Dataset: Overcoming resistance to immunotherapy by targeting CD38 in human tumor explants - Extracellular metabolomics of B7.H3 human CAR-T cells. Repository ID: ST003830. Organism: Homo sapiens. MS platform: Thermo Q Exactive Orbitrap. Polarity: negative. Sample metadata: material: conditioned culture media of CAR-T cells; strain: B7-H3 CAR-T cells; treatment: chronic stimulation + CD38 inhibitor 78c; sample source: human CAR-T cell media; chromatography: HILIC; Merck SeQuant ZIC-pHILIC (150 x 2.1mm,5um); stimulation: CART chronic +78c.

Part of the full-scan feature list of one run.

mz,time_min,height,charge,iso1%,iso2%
106.041,0.33,9.9e5,-,-,-
292.891,0.33,1.9e5,-,-,-
370.869,0.33,1.6e5,-,-,-
166.054,0.43,1.5e6,-,-,-
85.999,0.43,1.8e5,-,-,-
89.024,0.49,6.2e5,-,-,-
143.915,0.55,2.4e5,-,-,-
166.054,0.57,1.6e6,-,-,-
107.036,0.75,1.2e6,-,-,-
166.054,0.81,1.5e6,-,-,-
195.905,0.81,8.9e5,-,-,-
132.056,0.89,7.2e5,-,-,-
171.067,0.89,4.4e5,-,-,-
121.052,0.89,3.5e5,-,-,-
118.041,0.89,3.2e5,-,-,-
157.052,0.89,3.2e5,-,-,-
136.051,0.89,2.3e5,-,-,-
139.938,0.92,1.5e5,-,-,-
273.882,1.06,3.0e5,-,-,-
272.883,1.08,1.3e6,-,-,-
196.903,1.08,2.2e5,-,-,-
184.938,1.08,1.7e5,-,-,-
137.940,1.22,1.1e6,-,-,-
192.911,1.22,2.8e5,-,-,-
106.041,1.24,1.3e6,-,-,-
132.056,1.24,8.0e5,-,-,-
232.924,1.24,7.5e5,-,-,-
131.036,1.24,5.9e5,1,7,-
133.052,1.24,3.8e5,-,-,-
134.036,1.24,3.2e5,-,-,-
130.041,1.24,2.9e5,-,-,-
370.868,1.24,2.4e5,-,-,-
292.891,1.24,2.2e5,-,-,-
147.067,1.24,2.2e5,-,-,-
90.009,1.24,2.1e5,-,-,-
310.901,1.24,1.8e5,-,-,-
93.009,1.24,1.8e5,-,-,-
214.073,1.24,1.5e5,-,-,-
132.056,1.36,8.2e5,-,-,-
171.067,1.36,5.2e5,-,-,-
148.051,1.36,4.1e5,-,-,-
159.067,1.36,2.8e5,-,-,-
186.078,1.36,2.1e5,-,-,-
198.078,1.36,2.0e5,-,-,-
162.067,1.36,2.0e5,-,-,-
189.078,1.36,2.0e5,-,-,-
210.078,1.36,1.9e5,-,-,-
370.868,1.36,1.8e5,-,-,-
173.083,1.36,1.6e5,-,-,-
310.901,1.36,1.5e5,-,-,-
292.891,1.36,1.5e5,-,-,-
200.094,1.36,1.5e5,-,-,-
202.073,1.36,1.5e5,-,-,-
76.970,1.44,1.2e6,-,-,-
121.052,1.58,3.4e5,-,-,-
915.600,1.58,1.5e5,-,-,-
287.142,1.60,8.4e5,2,27,-
547.260,1.60,3.0e5,1,34,-
272.118,1.62,1.1e6,2,31,-
274.123,1.62,8.6e5,2,33,-
280.134,1.62,8.4e5,2,28,-
655.422,1.62,2.3e5,1,43,-
258.121,1.62,1.7e5,-,-,-
311.295,1.64,2.9e5,-,-,-
173.046,1.64,1.9e5,-,-,-
94.977,1.64,1.5e5,-,-,-
587.384,1.64,1.5e5,2,68,-
283.280,1.66,3.0e5,-,-,-
569.243,1.66,2.6e5,-,-,-
283.250,1.66,1.9e5,-,-,-
259.612,1.68,3.2e5,-,-,-
258.103,1.68,1.9e5,-,-,-
467.304,1.68,1.9e5,-,-,-
868.572,1.68,1.5e5,-,-,-
222.092,1.68,1.5e5,-,-,-
403.306,1.68,1.4e5,-,-,-
421.226,1.70,6.9e5,1,32,-
309.173,1.70,5.3e5,-,-,-
266.118,1.70,4.6e5,2,30,-
269.248,1.70,4.3e5,-,-,-
274.130,1.70,3.4e5,-,-,-
465.288,1.70,3.1e5,1,26,-
763.564,1.70,2.9e5,-,-,-
225.132,1.70,2.4e5,-,-,-
123.056,1.70,2.2e5,-,-,-
388.155,1.70,2.1e5,-,-,-
457.225,1.70,2.0e5,1,48,-
166.040,1.70,1.6e5,-,-,-
435.957,1.72,1.2e6,1,6,9
327.232,1.72,9.3e5,1,20,-
313.077,1.72,8.7e5,1,22,-
183.011,1.72,3.5e5,-,-,-
279.163,1.72,2.9e5,-,-,-
671.143,1.72,2.7e5,-,-,-
820.573,1.72,2.7e5,1,54,-
381.134,1.72,1.9e5,-,-,-
374.244,1.74,1.2e6,1,21,-
259.111,1.74,1.2e6,-,-,-
485.133,1.74,6.7e5,1,25,-
281.124,1.74,5.4e5,2,36,-
163.062,1.74,4.0e5,-,-,-
279.123,1.74,3.4e5,-,-,-
303.233,1.74,2.9e5,-,-,-
329.248,1.74,2.5e5,-,-,-
451.272,1.74,2.0e5,-,-,-
329.269,1.74,1.9e5,-,-,-
397.226,1.74,1.7e5,-,-,-
82.030,1.74,1.7e5,-,-,-
370.868,1.74,1.6e5,-,-,-
245.095,1.74,1.5e5,-,-,-
451.253,1.74,1.5e5,-,-,-
309.152,1.76,7.6e5,1,21,46
283.137,1.76,6.4e5,1,12,-
471.117,1.76,5.3e5,1,23,-
323.168,1.76,4.3e5,1,24,-
255.221,1.76,3.7e5,-,-,-
327.163,1.76,3.1e5,-,-,-
429.194,1.76,3.1e5,1,30,-
499.148,1.76,2.9e5,-,-,-
343.227,1.76,2.9e5,1,31,-
353.200,1.76,2.8e5,-,-,-
283.110,1.76,2.7e5,-,-,-
251.201,1.76,2.1e5,-,-,-
270.215,1.76,2.1e5,-,-,-
345.243,1.76,2.0e5,-,-,-
139.051,1.76,1.8e5,-,-,-
351.160,1.76,1.8e5,-,-,-
686.422,1.76,1.7e5,-,-,-
395.150,1.76,1.7e5,-,-,-
280.116,1.76,1.7e5,-,-,-
672.405,1.76,1.6e5,-,-,-
221.085,1.76,1.5e5,-,-,-
347.280,1.76,1.5e5,-,-,-
337.145,1.76,1.5e5,-,-,-
407.164,1.78,7.5e5,1,28,-
413.197,1.78,7.2e5,1,24,-
253.217,1.78,6.7e5,1,21,22
280.951,1.78,4.7e5,-,-,-
279.232,1.78,4.2e5,-,-,-
134.894,1.78,3.9e5,-,-,-
329.169,1.78,3.5e5,-,-,-
325.147,1.78,3.0e5,-,-,-
299.258,1.78,2.8e5,-,-,-
241.217,1.78,2.2e5,-,-,-
205.159,1.78,2.1e5,-,-,-
313.148,1.78,2.0e5,-,-,-
94.984,1.78,1.8e5,-,-,-
295.227,1.78,1.6e5,-,-,-
297.116,1.78,1.6e5,-,-,-
227.201,1.79,1.3e6,1,16,-
277.144,1.79,8.8e5,1,17,-
337.053,1.79,7.5e5,1,22,-
295.137,1.79,4.7e5,1,27,-
359.222,1.79,3.4e5,-,-,-
335.222,1.79,2.8e5,-,-,-
379.215,1.79,2.7e5,-,-,-
341.179,1.79,2.1e5,-,-,-
297.046,1.79,1.9e5,-,-,-
361.238,1.79,1.9e5,-,-,-
249.185,1.79,1.8e5,-,-,-
269.211,1.81,1.1e6,-,-,-
225.185,1.81,5.4e5,1,17,-
293.644,1.81,5.2e5,2,28,-
231.069,1.81,4.6e5,-,-,-
240.058,1.81,4.3e5,-,-,-
241.056,1.81,3.4e5,-,-,-
280.621,1.81,3.3e5,-,-,-
189.104,1.81,3.2e5,-,-,-
319.227,1.81,2.4e5,-,-,-
120.056,1.81,2.3e5,-,-,-
175.062,1.81,2.2e5,-,-,-
230.090,1.81,2.0e5,-,-,-
255.069,1.81,1.8e5,-,-,-
223.028,1.83,1.3e6,-,-,-
271.227,1.83,5.3e5,-,-,-
248.079,1.83,3.8e5,2,28,-
257.175,1.83,3.0e5,-,-,-
224.027,1.83,2.1e5,-,-,-
82.041,1.83,1.6e5,-,-,-
229.053,1.85,1.1e6,1,13,-
216.123,1.85,5.2e5,-,-,-
197.154,1.85,4.2e5,-,-,-
482.294,1.85,3.5e5,-,-,-
285.043,1.87,2.6e5,-,-,-
213.186,1.87,1.9e5,-,-,-
257.048,1.89,9.0e5,-,-,-
351.127,1.89,3.8e5,-,-,-
261.149,1.89,1.7e5,-,-,-
283.074,1.89,1.7e5,-,-,-
365.117,1.91,1.6e6,1,17,-
281.059,1.91,1.4e6,2,38,-
272.124,1.91,5.0e5,2,29,-
385.074,1.91,4.8e5,-,-,-
377.233,1.91,4.1e5,-,-,-
351.217,1.91,2.4e5,-,-,-
263.004,1.91,2.0e5,-,-,-
313.238,1.91,1.9e5,-,-,-
255.630,1.91,1.8e5,-,-,-
355.249,1.91,1.7e5,-,-,-
507.055,1.93,9.6e5,-,-,-
290.996,1.93,5.9e5,-,-,-
353.233,1.93,5.0e5,-,-,-
501.215,1.93,3.5e5,-,-,-
183.138,1.93,1.9e5,-,-,-
149.009,1.95,1.4e6,-,-,-
166.040,1.95,1.1e6,-,-,-
231.033,1.95,1.0e6,-,-,-
213.022,1.95,9.7e5,-,-,-
181.054,1.95,9.7e5,-,-,-
483.168,1.95,9.5e5,-,-,-
96.977,1.95,8.5e5,-,-,-
412.169,1.95,4.2e5,-,-,-
395.065,1.97,7.1e5,-,-,-
239.139,1.97,4.7e5,-,-,-
429.079,1.97,3.8e5,-,-,-
249.032,1.99,1.3e6,-,-,-
433.047,1.99,1.1e6,-,-,-
396.087,1.99,8.3e5,-,-,-
329.233,1.99,7.2e5,-,-,-
227.038,1.99,6.8e5,-,-,-
155.107,1.99,5.2e5,-,-,-
611.032,1.99,3.9e5,-,-,-
74.133,2.01,1.4e6,-,-,-
74.005,2.01,1.1e6,-,-,-
159.064,2.01,9.0e5,-,-,-
177.092,2.01,7.4e5,-,-,-
174.038,2.01,6.9e5,-,-,-
149.043,2.01,6.8e5,-,-,-
645.268,2.01,6.7e5,-,-,-
158.028,2.01,5.7e5,-,-,-
369.068,2.01,5.6e5,-,-,-
705.147,2.01,4.9e5,-,-,-
74.245,2.01,4.5e5,-,-,-
533.050,2.01,3.9e5,-,-,-
83.025,2.01,3.7e5,-,-,-
91.740,2.01,3.5e5,-,-,-
151.040,2.01,3.2e5,-,-,-
172.142,2.03,1.3e6,-,-,-
83.274,2.03,1.2e6,-,-,-
228.126,2.03,9.6e5,-,-,-
74.246,2.03,7.0e5,-,-,-
551.061,2.03,5.8e5,-,-,-
99.986,2.03,4.8e5,-,-,-
165.037,2.03,4.3e5,-,-,-
544.177,2.03,3.5e5,-,-,-
201.113,2.03,3.4e5,-,-,-
389.026,2.03,3.0e5,-,-,-
122.024,2.04,3.3e5,-,-,-
199.006,2.06,1.1e6,-,-,-
208.043,2.06,4.1e5,-,-,-
351.033,2.08,1.6e6,1,28,-
305.096,2.08,1.4e6,-,-,-
277.017,2.08,8.5e5,-,-,-
323.106,2.08,7.9e5,-,-,-
141.092,2.08,7.1e5,-,-,-
287.085,2.08,6.3e5,-,-,-
172.007,2.08,2.8e5,-,-,-
169.123,2.08,2.2e5,-,-,-
197.081,2.10,1.6e6,-,-,-
242.175,2.10,1.1e6,-,-,-
190.033,2.10,5.6e5,-,-,-
233.092,2.10,5.5e5,-,-,-
365.215,2.10,2.7e5,-,-,-
170.073,2.10,2.6e5,-,-,-
217.017,2.12,1.3e6,-,-,-
185.097,2.12,1.1e6,-,-,-
347.243,2.12,7.0e5,-,-,-
329.094,2.12,5.0e5,-,-,-
143.071,2.12,4.1e5,-,-,-
142.099,2.12,2.9e5,-,-,-
186.997,2.12,2.3e5,-,-,-
225.007,2.12,2.2e5,-,-,-
514.283,2.14,1.0e6,-,-,-
165.103,2.14,3.0e5,-,-,-
185.118,2.14,2.7e5,-,-,-
263.627,2.14,2.5e5,-,-,-
107.050,2.16,1.2e6,1,8,-
171.102,2.16,1.1e6,-,-,-
319.075,2.16,5.5e5,-,-,-
242.012,2.16,3.8e5,-,-,-
196.097,2.16,3.5e5,-,-,-
300.157,2.16,2.6e5,-,-,-
319.227,2.16,2.6e5,-,-,-
228.160,2.16,2.2e5,-,-,-
134.894,2.16,1.6e5,-,-,-
79.957,2.16,1.6e5,-,-,-
159.084,2.16,1.6e5,-,-,-
714.181,2.18,1.1e6,1,37,-
464.301,2.18,1.1e6,1,32,-
349.086,2.18,9.6e5,-,-,-
195.113,2.18,6.4e5,-,-,-
248.092,2.18,6.2e5,-,-,-
297.134,2.18,6.1e5,-,-,-
538.131,2.18,6.1e5,-,-,-
157.087,2.18,5.8e5,-,-,-
127.076,2.18,5.2e5,-,-,-
145.087,2.18,4.2e5,-,-,-
464.185,2.18,4.1e5,-,-,-
391.124,2.18,4.0e5,-,-,-
159.102,2.18,3.9e5,-,-,-
154.087,2.18,3.4e5,-,-,-
188.006,2.18,3.2e5,-,-,-
487.121,2.18,3.2e5,-,-,-
238.127,2.18,2.9e5,-,-,-
506.159,2.18,2.7e5,-,-,-
231.589,2.18,2.7e5,-,-,-
124.051,2.18,2.6e5,-,-,-
149.072,2.18,2.5e5,-,-,-
381.210,2.18,2.4e5,-,-,-
220.936,2.18,2.4e5,-,-,-
273.170,2.18,2.3e5,-,-,-
285.125,2.18,2.3e5,-,-,-
301.120,2.18,2.2e5,-,-,-
512.268,2.18,2.0e5,-,-,-
90.010,2.18,2.0e5,-,-,-
264.984,2.18,2.0e5,-,-,-
163.076,2.18,2.0e5,-,-,-
200.986,2.18,1.9e5,-,-,-
111.045,2.18,1.9e5,-,-,-
170.118,2.18,1.9e5,-,-,-
207.041,2.18,1.8e5,-,-,-
137.072,2.18,1.7e5,-,-,-
97.040,2.18,1.6e5,-,-,-
320.088,2.18,1.5e5,-,-,-
145.052,2.20,1.5e6,-,-,-
214.108,2.20,1.3e6,1,20,-
121.052,2.20,1.2e6,-,-,-
171.067,2.20,1.2e6,-,-,-
131.036,2.20,1.0e6,-,-,-
680.197,2.20,9.3e5,-,-,-
148.051,2.20,8.4e5,-,-,-
157.052,2.20,8.2e5,-,-,-
147.056,2.20,8.0e5,-,-,-
133.052,2.20,7.9e5,-,-,-
163.062,2.20,7.9e5,-,-,-
122.036,2.20,7.6e5,-,-,-
159.067,2.20,7.6e5,-,-,-
174.056,2.20,7.3e5,-,-,-
130.041,2.20,7.0e5,-,-,-
504.147,2.20,6.7e5,-,-,-
178.087,2.20,6.6e5,-,-,-
213.124,2.20,6.5e5,-,-,-
175.062,2.20,6.4e5,-,-,-
118.041,2.20,6.4e5,-,-,-
232.924,2.20,6.3e5,-,-,-
245.129,2.20,5.9e5,-,-,-
147.067,2.20,5.2e5,-,-,-
134.036,2.20,5.0e5,-,-,-
473.203,2.20,4.8e5,-,-,-
149.060,2.20,4.4e5,-,-,-
198.078,2.20,4.4e5,-,-,-
186.078,2.20,4.3e5,-,-,-
200.093,2.20,4.2e5,-,-,-
187.062,2.20,4.2e5,-,-,-
189.078,2.20,4.2e5,-,-,-
372.100,2.20,4.1e5,-,-,-
247.108,2.20,4.0e5,-,-,-
105.045,2.20,3.7e5,-,-,-
210.078,2.20,3.6e5,-,-,-
183.102,2.20,3.6e5,-,-,-
177.078,2.20,3.5e5,-,-,-
202.073,2.20,3.5e5,-,-,-
162.067,2.20,3.4e5,-,-,-
185.027,2.20,3.3e5,-,-,-
215.092,2.20,3.3e5,-,-,-
163.051,2.20,3.3e5,-,-,-
185.082,2.20,3.2e5,-,-,-
150.067,2.20,3.1e5,-,-,-
144.056,2.20,2.9e5,-,-,-
173.083,2.20,2.9e5,-,-,-
386.208,2.20,2.8e5,-,-,-
237.088,2.20,2.7e5,-,-,-
214.073,2.20,2.7e5,-,-,-
184.062,2.20,2.6e5,-,-,-
158.047,2.20,2.5e5,-,-,-
279.080,2.20,2.5e5,-,-,-
177.030,2.20,2.5e5,-,-,-
173.046,2.20,2.5e5,-,-,-
160.051,2.20,2.5e5,-,-,-
178.062,2.20,2.4e5,-,-,-
212.093,2.20,2.3e5,-,-,-
190.050,2.20,2.3e5,-,-,-
201.077,2.20,2.3e5,-,-,-
119.025,2.20,2.3e5,-,-,-
133.040,2.20,2.2e5,-,-,-
108.020,2.20,2.2e5,-,-,-
196.062,2.20,2.2e5,-,-,-
113.035,2.20,2.1e5,-,-,-
183.067,2.20,2.0e5,-,-,-
154.022,2.20,1.9e5,-,-,-
178.051,2.20,1.9e5,-,-,-
164.046,2.20,1.8e5,-,-,-
146.036,2.20,1.8e5,-,-,-
216.089,2.20,1.7e5,-,-,-
146.072,2.20,1.7e5,-,-,-
235.035,2.20,1.7e5,-,-,-
462.285,2.20,1.6e5,-,-,-
213.077,2.20,1.6e5,-,-,-
175.024,2.20,1.6e5,-,-,-
229.098,2.20,1.6e5,-,-,-
